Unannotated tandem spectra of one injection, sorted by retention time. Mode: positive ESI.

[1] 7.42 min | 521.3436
93.0758 11
99.0773 9
121.1003 10
163.1489 9
177.1706 11
182.1541 17
189.0786 12
195.0566 10
196.0716 10
197.0838 9
222.1330 9
225.1304 9
227.1599 19
229.1315 13
237.1155 9
239.1699 9
241.1272 10
243.1553 16
269.1953 8
277.2042 13
295.2330 10
303.1792 9
306.2595 10
391.2028 12
507.3738 11
519.3229 36
519.3553 100
521.3455 81

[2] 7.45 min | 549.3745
137.1351 11
141.1239 11
162.1401 10
165.0938 11
179.0973 19
193.1205 21
207.1076 16
221.1271 11
231.0926 11
236.1391 12
237.0924 10
239.0821 20
245.2210 11
253.1514 11
263.2122 11
280.1594 13
281.2516 11
298.1249 12
321.2374 10
337.1035 21
366.1467 10
377.2066 12
529.4418 10
534.3569 10
546.3897 22
546.4269 19
547.3555 100
549.3774 98

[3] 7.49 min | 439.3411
95.0453 17
101.0247 15
109.0988 25
113.0608 20
137.1295 13
139.0900 15
170.1248 13
182.1572 14
188.1783 14
267.2285 27
269.2345 14
275.1929 39
276.1816 14
279.2398 30
293.1707 13
293.2090 100
294.2133 23
304.2122 16
305.2505 28
311.2373 15
321.2350 16
324.2432 20
395.3485 14
403.3266 16
421.3223 40
422.3295 17
437.2228 19
437.3174 27

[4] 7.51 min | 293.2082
86.0720 11
95.0610 10
95.0730 6
107.0851 16
119.0894 11
121.0693 8
135.1122 10
149.1323 10
151.1157 21
163.0966 8
165.1038 13
177.1141 11
179.1240 13
186.9984 5
193.1630 11
223.1105 13
275.1930 10
276.2102 7
277.1894 17
277.2204 16
291.1976 11
291.2324 7
293.2071 100

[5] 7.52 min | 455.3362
95.0827 79
97.1012 74
107.0891 66
121.1008 52
143.0699 73
151.1183 55
168.1423 63
173.0842 55
195.1469 65
217.1530 57
225.1201 60
227.1804 64
249.2128 51
261.1914 58
261.2227 87
265.2653 64
281.2419 65
295.2195 61
297.2554 59
303.2234 69
323.2173 65
372.3240 50
401.2628 51
435.3472 51
437.3180 58
453.2426 56
453.3177 100
453.8217 58

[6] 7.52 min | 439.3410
95.0474 14
111.1226 14
125.1018 16
131.0713 14
137.1213 14
165.1159 22
173.1301 17
180.0521 16
180.1324 14
189.1155 22
205.1973 15
213.1487 27
245.2243 14
267.2318 15
278.2117 19
293.2068 100
294.2224 16
295.2268 18
305.2502 16
306.2198 18
324.2616 15
324.2997 14
327.2622 15
339.2711 21
355.2727 14
421.3059 26
423.3466 27
424.3268 14

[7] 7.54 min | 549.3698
123.0415 7
165.0916 12
191.1033 24
193.0976 7
207.0980 11
207.1378 12
208.1399 9
210.0789 7
221.1526 14
233.0901 12
237.1089 9
238.1894 6
250.1561 10
251.1199 12
267.1131 7
267.1595 7
298.1414 12
313.2778 11
322.2863 6
325.1805 7
337.0935 13
338.1130 12
401.2168 7
546.3824 11
546.4135 8
547.3090 8
547.3615 45
549.3723 100

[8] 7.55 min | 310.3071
85.0429 4
99.0851 5
107.0889 4
109.1041 4
139.1074 4
147.1177 8
151.1091 4
163.1526 4
167.0020 4
170.1472 5
171.0840 4
171.1254 8
173.1172 5
177.1226 5
184.1689 5
186.1334 4
219.1999 4
233.2013 5
249.1832 4
272.2285 6
273.1721 4
273.2513 5
279.2392 4
291.2032 12
293.2057 20
294.2246 4
308.2945 9
310.3067 100

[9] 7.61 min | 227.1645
91.0513 6
95.0848 6
97.0605 8
99.0437 12
99.0813 15
105.0626 7
107.0843 5
109.0659 8
109.1019 31
111.0634 5
113.0952 7
123.0830 13
127.0849 20
127.1107 36
128.1028 6
132.9054 5
133.0973 8
149.1341 9
151.1116 20
167.1414 9
169.1039 4
169.1284 8
173.1316 15
191.1419 32
191.1809 6
209.1534 100
210.1559 19
227.1615 53

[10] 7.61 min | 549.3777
177.0469 3
191.1044 6
193.0621 4
193.0870 5
195.1472 6
215.1268 4
235.0898 5
236.1620 4
237.1020 8
238.1153 3
239.0921 3
251.1189 6
253.1407 4
254.0770 5
265.1031 12
267.1537 5
279.2248 5
282.1082 3
283.1122 18
284.1133 6
331.2271 4
449.2451 12
477.2535 6
523.3662 4
546.3856 4
547.2614 6
547.3604 100
549.3723 65

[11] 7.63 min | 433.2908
95.0835 3
96.0887 3
109.1032 3
121.0812 4
151.0357 3
153.0486 9
155.0955 4
163.1164 3
167.0648 3
185.1233 3
189.1292 3
263.2451 6
273.2078 3
275.1193 3
275.2042 4
283.2600 21
284.2712 7
289.2072 6
297.2725 5
303.1433 4
303.2303 100
304.1672 3
304.2317 27
305.2356 6
385.3260 4
387.3293 5
418.3202 3
431.2547 4

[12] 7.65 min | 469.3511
95.0860 21
125.0789 13
135.1171 13
154.1259 20
158.1550 23
175.0943 19
175.1469 19
177.0957 15
177.1656 13
186.1455 36
187.0870 18
197.1225 13
215.1216 17
235.1534 14
241.1809 13
263.2385 13
273.1856 14
277.2138 20
293.2060 25
351.2992 16
421.3189 14
425.2835 17
450.3928 24
451.3416 21
451.3970 22
453.3200 16
467.3291 29
469.3485 100

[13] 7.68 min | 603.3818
205.0813 15
206.0885 10
207.1003 37
227.1607 12
247.1288 90
248.1278 15
249.1419 19
251.1152 12
251.1625 9
277.2180 12
279.2278 9
289.1428 20
291.0626 14
291.1203 100
291.1992 13
292.1271 9
306.1439 15
307.1473 24
308.1463 8
309.1632 10
321.0985 13
337.2317 8
338.1296 33
436.2719 9
600.4387 14
601.3155 9
601.4152 10
603.3861 78

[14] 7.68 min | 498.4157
93.0606 7
95.0895 3
99.1206 4
107.0895 4
170.1565 4
173.1121 3
174.1239 4
185.0997 5
187.0924 4
201.0970 5
243.1211 4
271.0852 5
278.2214 4
280.2646 6
297.9445 4
298.2718 100
299.2097 4
299.2773 14
300.2827 5
313.1351 4
479.3180 9
480.3537 4
481.3646 7
495.4011 5
496.3169 5
496.3674 10
496.3921 9
496.4348 4

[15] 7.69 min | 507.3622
99.0858 5
112.0767 6
123.0760 4
167.0700 5
177.1207 7
184.1040 4
193.1415 4
194.1473 27
207.0926 6
209.1158 7
210.1305 4
211.1327 4
221.1138 8
222.1803 7
229.1303 4
235.1301 100
236.1311 17
240.0980 4
305.1741 4
324.1720 4
347.2600 7
353.2320 4
365.2645 4
366.2716 4
417.3326 5
491.3699 6
505.2771 5
505.3574 28

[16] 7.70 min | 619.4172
151.1210 8
193.0785 10
208.1021 13
239.0690 8
249.1431 16
253.1097 8
263.1558 9
291.1939 69
292.2021 11
293.2090 9
306.2143 13
322.2205 8
325.2033 11
333.1989 9
334.1983 10
335.1826 17
337.2708 10
339.1811 8
340.1826 13
351.2209 15
351.9662 9
354.1119 9
599.4135 8
601.4259 9
616.3963 10
616.4290 15
617.4396 56
619.4244 100

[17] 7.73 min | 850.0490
174.0154 3
214.1516 4
217.0388 4
236.9033 4
291.2149 4
319.9355 3
334.0422 4
388.9830 4
421.1792 4
431.9462 5
467.3369 4
471.9550 4
549.3224 3
553.3304 4
563.9771 7
566.9540 4
635.9633 7
675.9343 9
675.9927 9
759.4525 3
808.0000 100
809.0037 20
810.0060 7
847.4105 4
847.5229 4
847.5674 7
848.4754 7
850.0593 38

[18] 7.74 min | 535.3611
105.0379 2
135.1167 2
163.1464 4
178.0998 2
179.1060 3
183.1340 2
195.1113 2
199.1383 2
205.1724 2
207.1419 2
221.1138 3
223.1700 2
225.0779 7
239.1176 4
250.1447 3
259.1941 3
279.1092 2
319.2339 3
377.2354 3
377.2714 6
378.2665 4
501.3498 2
519.3483 4
519.3771 4
532.3718 3
533.2534 3
533.3788 64
535.3591 100

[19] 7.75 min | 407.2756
97.0898 18
109.0275 14
125.0570 22
141.0501 11
152.0774 13
161.1333 14
168.1310 12
171.0639 16
191.1773 12
195.1404 11
205.1236 12
235.2039 18
237.1301 13
269.1867 10
279.2396 9
289.0968 11
296.2523 16
332.2872 17
347.2477 16
351.2021 11
361.3420 9
388.2590 10
390.3346 13
405.2619 28
405.3023 32
405.3376 19
405.3777 15
407.2735 100

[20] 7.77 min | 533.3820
179.0582 4
179.1121 7
195.0508 4
221.0759 4
221.1031 6
221.1176 8
223.0958 13
235.1432 6
239.1264 10
249.1140 4
251.0975 6
251.1934 4
253.1104 8
266.0618 5
270.1124 4
321.2516 6
349.2338 6
367.2089 4
377.1943 4
377.2552 15
378.2534 4
378.2851 5
417.2794 4
487.2952 4
513.4301 5
514.3594 9
531.3910 31
533.3788 100

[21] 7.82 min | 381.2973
100.0703 100
118.0926 52
119.0854 48
129.0910 57
134.1073 41
153.1227 33
161.1342 33
176.9844 34
181.0509 34
183.1419 42
199.0325 34
203.1108 40
225.1543 39
233.1577 36
237.0246 33
241.1207 55
245.2212 34
250.1626 63
252.0336 39
263.1536 34
283.1078 33
295.2366 37
338.1747 42
361.2043 40
365.3299 85
379.2071 50
379.2625 79
379.3308 33

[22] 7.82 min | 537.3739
119.0520 16
169.0498 12
179.1109 11
181.1438 12
207.0982 20
207.1383 21
222.1135 15
222.1856 12
223.0752 16
223.1002 12
227.1242 14
238.1109 19
265.2558 15
267.1545 17
270.1075 18
295.2093 11
298.1369 15
319.2081 17
321.2119 16
368.2299 13
368.3637 12
519.3834 13
521.3209 11
535.3099 23
535.3616 62
535.4396 15
535.4698 13
537.3687 100

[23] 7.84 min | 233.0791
217.2002 13
233.0800 100

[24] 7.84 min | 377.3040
95.0352 8
107.0503 8
127.0914 5
139.1181 5
150.0717 6
166.0326 4
185.0968 8
189.1129 6
239.1490 3
338.1590 3
375.2376 4
375.2689 5
375.3763 5
377.3005 100

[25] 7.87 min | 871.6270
96.0782 26
141.0554 31
159.1301 28
189.0940 30
247.1531 33
295.2000 35
303.1900 30
303.2223 100
346.2896 40
379.2309 27
393.2955 26
414.3795 27
447.3109 43
449.3458 37
461.3192 27
463.3826 45
477.3360 31
515.3100 30
561.3608 34
590.3902 27
591.2968 32
595.3821 41
607.4139 27
851.5496 42
868.5616 40
869.5415 31
869.5975 48
871.6252 40

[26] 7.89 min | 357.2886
102.0624 4
121.0930 13
125.1333 10
161.1295 11
171.0905 10
179.1364 7
193.1438 16
265.2573 9
279.1979 18
310.2236 15
318.7160 11
332.2962 15
337.2559 12
339.1397 20
355.2733 56
355.3347 8
357.2929 100

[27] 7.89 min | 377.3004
95.0881 9
102.0566 10
111.1199 8
125.1031 11
137.0765 9
139.1143 14
162.0005 2
195.0993 5
199.0910 8
219.1668 8
238.1957 5
239.2325 9
245.0365 6
248.1343 8
261.1554 15
287.1756 8
317.2326 7
333.3081 9
337.1029 8
337.2162 6
355.1900 16
357.3016 7
358.8961 8
373.3239 9
375.2026 7
375.2495 14
375.2937 16
377.3027 100

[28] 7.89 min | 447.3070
166.9922 6
167.0669 28
167.1431 6
179.0591 5
180.0627 5
191.1481 5
193.0877 12
221.1654 5
223.1293 5
227.0984 5
235.2031 7
253.1428 5
262.1367 6
275.1960 9
303.1122 5
303.1472 8
303.2283 100
304.2336 28
362.0134 5
390.1734 5
427.2730 9
427.3197 5
432.3356 5
444.3817 5
445.1827 5
445.2276 17
445.3123 10
445.3648 9

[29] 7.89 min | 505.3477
81.0713 6
123.0716 14
137.0584 7
139.0252 7
149.0955 12
167.0672 9
169.0939 8
174.1116 7
197.0820 8
213.1493 11
221.1125 13
223.0969 8
225.1116 10
227.1157 7
233.1334 7
235.1298 27
249.1448 8
250.1481 7
263.1658 13
263.2269 7
281.1710 7
295.2202 10
353.2265 11
463.2943 7
483.3283 8
503.2155 7
503.3623 7
505.3533 100

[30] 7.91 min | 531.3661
109.1043 10
175.1081 11
183.0966 5
205.0081 5
207.0958 17
219.0995 37
219.1385 12
220.0933 9
221.1119 5
234.1177 8
235.1290 17
263.1696 7
291.1406 5
293.1354 5
298.1385 6
305.2120 6
313.2615 6
319.2227 11
337.2268 9
341.2798 5
403.2494 10
405.2502 6
408.3189 6
437.3460 6
455.3537 5
515.3966 5
529.4097 5
531.3630 100

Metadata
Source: Homo sapiens
MS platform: maXis
Preparation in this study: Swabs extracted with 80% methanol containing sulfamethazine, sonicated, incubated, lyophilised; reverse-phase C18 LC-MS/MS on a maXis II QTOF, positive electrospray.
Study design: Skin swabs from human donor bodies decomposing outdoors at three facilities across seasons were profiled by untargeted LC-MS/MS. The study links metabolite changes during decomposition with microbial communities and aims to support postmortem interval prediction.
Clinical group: deceased
Material: skin swab
Method: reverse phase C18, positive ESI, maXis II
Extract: 80% methanol
Treatment: decomposition of donor body outdoors
Study: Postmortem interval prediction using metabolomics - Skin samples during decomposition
